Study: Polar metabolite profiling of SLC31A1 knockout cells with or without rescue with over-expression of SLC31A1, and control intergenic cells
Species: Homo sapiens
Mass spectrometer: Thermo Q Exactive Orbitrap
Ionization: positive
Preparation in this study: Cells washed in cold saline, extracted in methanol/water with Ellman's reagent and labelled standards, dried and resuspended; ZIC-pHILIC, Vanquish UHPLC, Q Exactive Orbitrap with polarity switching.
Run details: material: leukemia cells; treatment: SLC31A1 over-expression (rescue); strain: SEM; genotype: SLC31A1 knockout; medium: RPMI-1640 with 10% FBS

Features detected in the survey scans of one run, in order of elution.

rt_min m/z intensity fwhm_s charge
2.47 97.040 5.1e5 11 -
2.47 465.249 5.1e5 38 -
2.50 117.066 1.1e6 19 -
2.50 693.831 8.1e5 10 -
2.50 146.092 6.7e5 26 -
2.50 654.407 6.1e5 10 -
2.50 254.160 5.5e5 83 -
2.50 183.077 5.2e5 65 -
2.53 172.097 2.1e6 18 -
2.53 429.319 1.2e6 32 -
2.53 391.284 1.1e6 83 -
2.53 280.039 1.1e6 26 -
2.53 181.026 9.6e5 11 -
2.53 124.076 8.3e5 14 -
2.53 461.222 5.6e5 10 -
2.55 261.130 1.7e6 45 -
2.55 350.215 6.9e5 27 -
2.55 817.650 4.3e5 16 -
2.55 156.145 4.2e5 16 -
2.58 221.124 2.1e6 26 -
2.58 175.083 5.4e5 19 -
2.58 237.196 4.6e5 100 -
2.58 247.683 3.8e5 11 -
2.61 332.331 7.4e5 45 -
2.61 384.362 6.8e5 46 -
2.63 219.109 1.3e6 22 -
2.63 138.091 9.5e5 27 -
2.63 71.060 8.4e5 21 -
2.63 196.155 6.4e5 16 -
2.63 157.170 5.9e5 45 -
2.63 113.035 5.8e5 10 -
2.63 167.093 5.5e5 10 -
2.63 595.035 5.2e5 14 -
2.66 241.104 3.2e6 34 -
2.66 127.050 2.5e6 14 -
2.66 520.509 2.2e6 81 -
2.66 273.130 1.6e6 32 -
2.66 259.080 9.0e5 18 -
2.66 198.099 6.2e5 35 -
2.66 110.060 5.9e5 14 -
2.66 219.123 5.1e5 48 -
2.66 284.331 4.8e5 11 -
2.66 501.228 3.8e5 8 -
2.66 773.471 3.2e5 11 -
2.69 89.060 3.1e6 21 -
2.69 327.139 2.8e6 29 -
2.69 259.216 1.1e6 35 -
2.69 307.714 7.9e5 34 -
2.69 174.112 5.8e5 34 -
2.69 280.139 5.5e5 18 -
2.69 202.144 4.2e5 21 -
2.69 186.099 3.9e5 27 -
2.69 369.238 3.8e5 10 -
2.69 87.400 3.5e5 14 -
2.71 173.078 1.3e6 18 -
2.71 115.050 1.2e6 27 -
2.71 199.108 5.9e5 34 -
2.71 259.220 5.6e5 22 -
2.71 168.138 5.0e5 91 -
2.71 185.128 4.8e5 26 -
2.71 483.204 4.6e5 26 -
2.71 343.113 3.9e5 11 -
2.71 285.131 3.7e5 19 -
2.71 397.169 3.4e5 11 -
2.71 575.284 3.0e5 10 -
2.74 281.184 2.1e6 42 -
2.74 241.091 1.6e6 22 -
2.74 242.223 5.6e5 51 -
2.74 112.057 4.2e5 13 -
2.74 378.143 3.8e5 10 -
2.74 325.137 3.3e5 11 -
2.77 187.083 3.3e6 24 -
2.77 521.513 9.1e5 70 -
2.79 259.187 1.4e6 40 -
2.79 257.222 1.3e6 48 -
2.79 260.199 1.2e6 40 -
2.79 208.016 8.5e5 30 -
2.79 293.157 8.5e5 32 -
2.79 158.056 7.3e5 19 -
2.79 343.147 4.5e5 34 -
2.79 145.072 4.4e5 30 -
2.82 298.097 1.9e6 22 -
2.82 202.108 1.9e6 26 -
2.82 294.054 1.7e6 29 -
2.82 131.081 1.2e6 29 -
2.82 246.134 6.0e5 16 -
2.82 187.098 5.0e5 24 -
2.82 140.034 4.6e5 11 -
2.82 776.577 4.3e5 38 -
2.82 210.013 3.1e5 8 -
2.85 229.104 2.0e6 32 -
2.85 345.163 1.1e6 53 -
2.85 169.097 8.5e5 50 -
2.85 159.088 6.2e5 24 -
2.85 156.132 4.7e5 21 -
2.85 120.056 4.1e5 6 -
2.85 505.324 3.0e5 16 -
2.87 110.071 3.7e6 16 -
2.87 126.102 3.3e6 6 -
2.87 111.092 2.6e6 10 -
